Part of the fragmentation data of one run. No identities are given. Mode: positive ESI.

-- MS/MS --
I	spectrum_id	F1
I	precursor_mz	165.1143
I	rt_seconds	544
• 165.112  100.0
• 124.087  56.2
• 163.087  10.2
• 125.071  5.3

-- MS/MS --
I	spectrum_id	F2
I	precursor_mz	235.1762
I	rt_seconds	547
• 235.180  100.0
• 86.095  16.1
• 169.032  3.4
• 123.054  2.8
• 190.019  2.3
• 152.092  2.2

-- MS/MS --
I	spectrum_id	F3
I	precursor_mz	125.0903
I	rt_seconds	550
• 124.087  100.0
• 125.088  29.6
• 124.936  1.3
• 125.158  0.6

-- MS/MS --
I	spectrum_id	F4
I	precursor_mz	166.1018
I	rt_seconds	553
• 124.086  100.0
• 125.073  81.8
• 84.040  23.7
• 107.056  18.7
• 126.070  17.3
• 85.042  14.9
• 151.011  11.0

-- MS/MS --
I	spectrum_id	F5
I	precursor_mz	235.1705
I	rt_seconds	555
• 86.096  100.0
• 190.019  31.9
• 126.079  30.4
• 87.979  27.5

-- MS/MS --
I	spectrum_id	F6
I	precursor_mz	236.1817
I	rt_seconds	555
• 236.181  100.0
• 86.098  88.7
• 148.002  20.6
• 194.129  17.8
• 191.020  11.3
• 214.953  11.3
• 167.864  9.6

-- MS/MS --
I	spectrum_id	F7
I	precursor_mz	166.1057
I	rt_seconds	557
• 124.088  100.0
• 125.088  69.8
• 148.084  50.7
• 120.083  42.6
• 107.060  10.3

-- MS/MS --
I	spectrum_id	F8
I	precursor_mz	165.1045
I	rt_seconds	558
• 124.088  100.0
• 123.062  25.7
• 148.090  16.3
• 149.080  12.1

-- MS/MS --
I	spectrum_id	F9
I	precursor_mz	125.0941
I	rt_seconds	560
• 124.085  100.0
• 125.081  26.2

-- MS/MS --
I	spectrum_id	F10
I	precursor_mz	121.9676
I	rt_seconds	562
• 121.968  100.0
• 103.953  17.3

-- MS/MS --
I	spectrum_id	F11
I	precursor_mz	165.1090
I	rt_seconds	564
• 165.109  100.0
• 124.087  97.7
• 147.096  17.8
• 125.067  12.8
• 127.034  6.4

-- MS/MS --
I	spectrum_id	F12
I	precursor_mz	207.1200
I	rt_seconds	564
• 165.114  100.0
• 166.097  71.2
• 182.997  34.9
• 146.054  27.3
• 135.068  26.3
• 167.104  16.2
• 190.093  13.1
• 124.083  6.1

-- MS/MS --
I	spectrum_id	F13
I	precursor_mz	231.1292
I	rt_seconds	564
• 190.096  100.0
• 172.040  67.8
• 175.078  67.8
• 191.093  59.8
• 189.111  50.6
• 150.065  49.4
• 190.895  42.5
• 190.056  37.9
• 204.082  37.9

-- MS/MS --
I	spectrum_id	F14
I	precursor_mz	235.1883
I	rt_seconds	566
• 86.098  100.0
• 190.019  44.6
• 219.130  18.8

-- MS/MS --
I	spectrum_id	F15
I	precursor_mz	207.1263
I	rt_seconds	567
• 207.124  100.0
• 165.110  46.5
• 148.085  30.5
• 125.066  24.1
• 173.071  17.1
• 166.096  11.5
• 178.095  11.5
• 124.090  10.1

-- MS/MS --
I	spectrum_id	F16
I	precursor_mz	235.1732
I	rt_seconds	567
• 86.098  100.0
• 151.022  47.8
• 98.918  37.0
• 160.081  25.0

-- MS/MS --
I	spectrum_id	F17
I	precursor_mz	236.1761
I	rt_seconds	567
• 86.098  100.0
• 87.974  19.8
• 177.115  18.2
• 190.131  16.0
• 178.124  14.2
• 178.101  11.7
• 191.016  11.1
• 87.095  10.5
• 147.017  10.2

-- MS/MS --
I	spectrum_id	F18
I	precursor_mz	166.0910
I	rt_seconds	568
• 124.089  100.0
• 150.052  17.4
• 83.060  15.2
• 148.088  15.2

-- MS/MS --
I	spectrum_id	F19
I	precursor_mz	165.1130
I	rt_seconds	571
• 165.114  100.0
• 124.086  80.4

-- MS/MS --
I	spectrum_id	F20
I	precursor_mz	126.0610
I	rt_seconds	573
• 86.061  100.0

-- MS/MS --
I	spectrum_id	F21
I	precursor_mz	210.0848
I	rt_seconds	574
• 210.087  100.0
• 194.018  50.4
• 150.066  32.5
• 151.009  27.1
• 168.072  24.2
• 166.085  18.8
• 152.011  13.7
• 169.068  13.7

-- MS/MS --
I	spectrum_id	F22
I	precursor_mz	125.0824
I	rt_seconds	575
• 124.087  100.0
• 125.086  16.2
• 124.039  3.9
• 125.114  3.0
• 123.966  1.4
• 124.122  0.6
• 124.964  0.6

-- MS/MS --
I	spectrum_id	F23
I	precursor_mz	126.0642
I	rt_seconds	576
• 126.066  100.0
• 84.078  7.6

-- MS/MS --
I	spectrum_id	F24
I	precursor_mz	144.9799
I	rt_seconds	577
• 144.984  100.0
• 121.965  87.4
• 104.044  19.6
• 131.964  11.4
• 103.954  11.1
• 103.050  7.7
• 102.074  7.0
• 129.028  7.0
• 105.952  6.3
• 123.032  1.8

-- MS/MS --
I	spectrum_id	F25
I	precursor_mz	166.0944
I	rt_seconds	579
• 166.097  100.0
• 124.087  26.1
• 148.093  9.9
• 98.070  5.6

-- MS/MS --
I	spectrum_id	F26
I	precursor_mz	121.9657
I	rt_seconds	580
• 121.965  100.0
• 122.073  29.0
• 120.966  25.7
• 122.150  7.1

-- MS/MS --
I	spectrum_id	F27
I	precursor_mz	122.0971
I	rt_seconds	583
• 121.965  100.0
• 122.067  26.6
• 122.095  26.2

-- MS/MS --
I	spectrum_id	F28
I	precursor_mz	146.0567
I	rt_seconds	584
• 121.967  100.0
• 104.047  31.9
• 123.967  29.6
• 103.956  10.0
• 122.965  8.0
• 125.078  2.6

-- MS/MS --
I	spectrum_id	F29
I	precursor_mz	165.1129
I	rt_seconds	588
• 165.111  100.0
• 124.087  52.4
• 96.923  11.4
• 149.067  7.9
• 124.168  2.4

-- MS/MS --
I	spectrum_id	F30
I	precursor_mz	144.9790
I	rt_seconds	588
• 121.966  100.0
• 104.046  23.2
• 131.962  8.8
• 103.952  5.0
• 122.165  3.5
• 122.107  3.1

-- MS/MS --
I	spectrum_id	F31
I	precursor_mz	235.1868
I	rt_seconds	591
• 86.095  100.0
• 169.030  18.6
• 191.014  18.2
• 190.017  11.4

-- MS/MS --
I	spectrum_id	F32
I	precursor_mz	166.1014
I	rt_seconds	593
• 124.088  100.0
• 125.085  43.7
• 124.035  20.3

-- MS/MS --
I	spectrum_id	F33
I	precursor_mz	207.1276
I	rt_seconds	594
• 207.125  100.0
• 165.117  18.6
• 166.097  11.4

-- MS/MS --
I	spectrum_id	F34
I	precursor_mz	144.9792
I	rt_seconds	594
• 144.983  100.0
• 121.969  81.0
• 104.049  37.2
• 103.056  19.3

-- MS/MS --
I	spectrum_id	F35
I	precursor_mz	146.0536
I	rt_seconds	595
• 121.965  100.0
• 123.966  53.3
• 105.954  47.7
• 104.046  22.5
• 103.047  16.6

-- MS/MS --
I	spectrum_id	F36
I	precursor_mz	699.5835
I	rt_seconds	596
• 237.105  100.0
• 559.520  77.9
• 107.969  75.6
• 175.121  74.5
• 674.308  68.6
• 299.966  54.6
• 654.972  50.0
• 696.685  47.7
• 506.344  40.7
• 256.157  39.5
• 342.178  38.4
• 679.655  32.6
• 697.320  32.6
• 565.375  23.3
• 331.199  19.8
• 449.291  19.8

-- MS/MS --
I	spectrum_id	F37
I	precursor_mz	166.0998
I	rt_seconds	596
• 166.098  100.0
• 124.086  47.2
• 107.048  18.8
• 125.084  7.5

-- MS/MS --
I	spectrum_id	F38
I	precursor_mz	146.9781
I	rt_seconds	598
• 123.965  100.0
• 146.981  44.4
• 130.025  34.6
• 104.047  29.5
• 105.954  16.0
• 103.049  14.3

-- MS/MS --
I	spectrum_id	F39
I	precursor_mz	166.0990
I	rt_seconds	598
• 166.098  100.0
• 124.083  21.2
• 125.074  15.2

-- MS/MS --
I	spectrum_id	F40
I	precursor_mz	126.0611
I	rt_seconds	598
• 125.081  100.0
• 126.065  67.5
• 125.839  4.3

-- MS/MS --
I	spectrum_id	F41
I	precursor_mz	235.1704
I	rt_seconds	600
• 169.032  100.0
• 148.013  82.0
• 191.012  82.0
• 176.968  66.6

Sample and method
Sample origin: Homo sapiens
Mass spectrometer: maXis
Study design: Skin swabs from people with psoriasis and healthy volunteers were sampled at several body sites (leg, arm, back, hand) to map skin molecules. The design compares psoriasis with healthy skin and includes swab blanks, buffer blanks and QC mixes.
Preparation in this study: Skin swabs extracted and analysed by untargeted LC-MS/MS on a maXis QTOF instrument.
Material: skin swab
Clinical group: healthy
Title: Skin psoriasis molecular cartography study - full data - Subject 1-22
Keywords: Skin, Psoriasis
